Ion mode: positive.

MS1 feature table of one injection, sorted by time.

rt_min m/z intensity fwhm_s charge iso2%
15.73 648.649 4.1e1 4 - -
15.73 593.596 2.9e1 5 - -
15.73 603.579 2.3e1 6 - -
15.73 102.131 2.3e1 7 - -
15.73 691.664 1.9e1 3 - -
15.74 568.599 4.5e1 7 - -
15.74 590.581 4.3e1 4 - -
15.74 510.510 4.2e1 6 - -
15.74 579.583 3.5e1 9 - -
15.74 179.002 9.8e0 7 - -
15.75 284.926 3.3e1 4 - -
15.75 183.973 1.8e1 6 - -
15.75 646.634 3.0e1 7 1 -
15.75 689.680 1.7e1 5 - -
15.75 518.474 1.4e1 5 - -
15.76 630.611 4.1e1 10 - -
15.76 632.619 3.8e1 10 1 -
15.76 487.387 1.1e1 4 - -
15.77 582.609 4.4e1 4 - -
15.77 548.535 3.8e1 5 - -
15.77 520.492 2.8e1 4 - -
15.77 508.501 2.6e1 6 - -
15.77 561.530 1.9e1 3 - -
15.78 522.509 4.5e1 11 - -
15.78 610.631 3.9e1 5 - -
15.78 588.554 3.6e1 5 - -
15.78 638.666 3.5e1 5 1 -
15.78 534.510 3.4e1 8 - -
15.78 607.613 2.8e1 7 - -
15.78 676.681 2.7e1 8 - -
15.78 654.589 1.8e1 4 - -
15.78 598.521 1.2e1 3 - -
15.78 456.465 1.1e1 5 - -
15.79 397.228 3.0e1 4 - -
15.79 647.647 2.5e1 6 - -
15.79 555.581 2.1e1 3 - -
15.79 470.485 1.6e1 5 - -
15.79 657.634 1.5e1 5 - -
15.79 114.021 1.4e1 4 - -
15.79 301.166 1.3e1 4 - -
15.80 568.591 4.5e1 6 - -
15.80 618.614 4.5e1 5 - -
15.80 596.615 4.4e1 6 - -
15.80 565.569 3.1e1 17 - -
15.80 715.206 2.5e1 11 - -
15.80 670.642 2.4e1 8 - -
15.80 716.718 2.2e1 3 - -
15.80 115.967 1.7e1 10 - -
15.80 553.567 3.6e1 4 - -
15.80 648.656 2.9e1 4 - -
15.80 170.106 1.5e1 6 - -
15.80 556.480 1.1e1 5 - -
15.80 408.349 6.1e0 5 - -
15.81 524.527 4.5e1 25 - -
15.81 583.615 2.5e1 3 - -
15.81 103.961 2.1e1 6 - -
15.81 142.999 2.1e1 4 - -
15.81 117.967 1.0e1 6 - -
15.82 589.571 2.6e1 6 - -
15.82 628.573 2.0e1 4 - -
15.82 483.473 1.3e1 3 - -
15.83 526.536 3.6e1 9 - -
15.83 186.988 2.9e1 8 - -
15.83 663.660 2.5e1 3 - -
15.83 339.351 2.5e1 4 - -
15.83 494.477 2.3e1 8 - -
15.83 102.130 2.3e1 10 - -
15.83 573.526 1.8e1 5 - -
15.83 746.622 7.1e0 4 - -
15.84 650.668 4.2e1 14 - -
15.84 605.584 3.3e1 4 - -
15.84 661.652 2.5e1 9 - -
15.84 102.136 1.9e1 5 - -
15.84 928.271 1.4e1 4 - -
15.85 542.577 2.2e1 5 - -
15.85 101.015 1.8e1 9 - -
15.85 492.466 1.3e1 3 - -
15.85 507.479 1.3e1 11 - -
15.86 686.673 3.0e1 4 - -
15.86 586.553 2.3e1 4 - -
15.86 284.925 2.1e1 5 - -
15.86 506.475 1.8e1 9 - -
15.86 101.969 8.1e0 3 - -
15.86 635.629 3.2e1 6 - -
15.86 520.499 2.4e1 5 - -
15.86 570.601 2.0e1 6 - -
15.86 679.705 1.3e1 4 - -
15.86 441.352 1.2e1 5 - -
15.86 113.970 1.1e1 5 - -
15.87 646.643 3.8e1 3 - -
15.87 525.539 2.3e1 5 - -
15.87 613.635 1.5e1 4 - -
15.87 504.484 9.1e0 5 - -
15.87 443.355 9.1e0 4 - -
15.88 662.674 3.0e1 4 1 -
15.88 273.180 2.2e1 5 - -
15.88 702.710 2.0e1 9 - -
15.89 604.595 4.3e1 6 1 -
15.89 560.524 3.1e1 4 - -
15.89 141.961 3.1e1 9 - -
15.89 614.569 2.8e1 3 - -
15.89 697.659 1.1e1 5 - -
15.89 407.345 6.1e0 4 - -
15.90 568.595 4.5e1 4 - -
15.90 690.705 3.0e1 11 - -
15.90 101.509 1.7e1 4 - -
15.91 622.639 4.6e1 18 - -
15.91 588.563 3.8e1 13 - -
15.91 654.620 3.2e1 3 - -
15.91 623.635 3.0e1 7 - -
15.91 102.095 1.5e1 5 - -
15.91 667.701 1.5e1 3 - -
15.91 521.496 1.4e1 3 - -
15.91 355.293 9.1e0 4 - -
15.91 616.593 3.5e1 5 - -
15.91 671.627 1.8e1 4 - -
15.91 528.563 1.5e1 6 - -
15.92 618.606 4.6e1 8 - -
15.92 624.653 4.5e1 14 - -
15.92 602.577 3.8e1 4 - -
15.92 581.602 3.1e1 4 - -
15.92 600.548 2.9e1 7 - -
15.92 644.614 2.8e1 9 - -
15.92 182.195 2.6e1 7 - -
15.92 110.023 2.0e1 39 - -
15.92 142.990 1.9e1 6 - -
15.92 631.594 1.9e1 4 - -
15.92 680.712 1.7e1 4 - -
15.92 456.476 9.1e0 4 - -
15.93 522.505 3.5e1 5 - -
15.93 524.533 3.0e1 4 - -
15.93 520.491 2.6e1 8 - -
15.93 659.639 2.1e1 4 - -
15.93 105.961 1.2e1 5 - -
15.93 149.026 1.1e1 4 - -
15.93 497.503 1.1e1 3 - -
15.94 678.707 2.8e1 4 - -
15.94 619.601 2.7e1 6 - -
15.94 679.674 2.2e1 3 - -
15.94 721.605 1.0e1 5 - -
15.95 658.645 2.9e1 4 - -
15.95 182.203 2.3e1 5 - -
15.95 572.517 1.8e1 6 - -
15.95 519.467 1.2e1 4 - -
15.95 744.666 8.1e0 4 - -
15.95 452.440 7.9e0 4 - -
15.95 731.728 7.1e0 5 - -
15.96 524.524 4.1e1 3 - -
15.96 674.666 2.7e1 4 - -
15.96 496.499 2.5e1 8 - -
15.96 145.958 2.5e1 4 - -
15.96 670.645 2.3e1 4 - -
15.97 143.964 4.4e1 10 - -
15.97 526.539 3.4e1 4 - -
15.97 103.961 2.9e1 5 - -
15.97 625.655 1.9e1 10 - -
15.97 495.474 1.3e1 8 - -
15.97 681.696 1.0e1 2 - -
15.97 610.637 4.1e1 8 - -
15.97 560.533 3.3e1 7 - -
15.97 565.571 2.8e1 4 - -
15.97 556.589 2.5e1 6 - -
15.97 702.701 1.6e1 4 - -
15.97 101.012 1.4e1 3 - -
15.97 113.968 1.3e1 5 - -
15.98 243.894 4.3e1 11 - -
15.98 632.625 4.1e1 6 1 -
15.98 630.603 3.2e1 4 - -
15.98 689.698 1.5e1 5 - -
15.98 716.717 1.5e1 6 - -
15.98 101.969 7.1e0 4 - -
15.99 508.510 2.3e1 5 - -
16.00 704.712 2.1e1 6 - -
16.00 228.201 1.6e1 5 - -
16.00 138.985 1.2e1 8 - -
16.00 497.492 1.1e1 3 - -
16.00 149.034 9.6e0 5 - -
16.00 142.099 6.1e0 3 - -
16.01 614.584 3.3e1 9 - -
16.01 534.512 3.2e1 14 - -
16.01 631.608 2.8e1 5 - -
16.01 549.531 2.6e1 14 - -
16.01 927.249 2.2e1 9 - -
16.01 186.986 2.0e1 11 - -
16.01 100.961 1.2e1 5 - -
16.02 596.627 4.3e1 5 - -
16.02 526.550 4.2e1 4 - -
16.02 406.340 2.4e1 4 - -
16.02 633.610 2.3e1 5 - -
16.02 217.109 1.1e1 4 - -
16.02 632.617 4.5e1 14 - -
16.02 605.578 3.2e1 6 - -
16.02 567.573 2.9e1 3 - -
16.02 577.559 2.6e1 10 - -
16.02 617.578 2.2e1 5 - -
16.02 643.595 2.2e1 4 - -
16.02 115.970 1.1e1 9 - -
16.03 512.532 3.0e1 9 - -
16.03 635.640 2.6e1 4 - -
16.03 520.497 2.5e1 10 - -
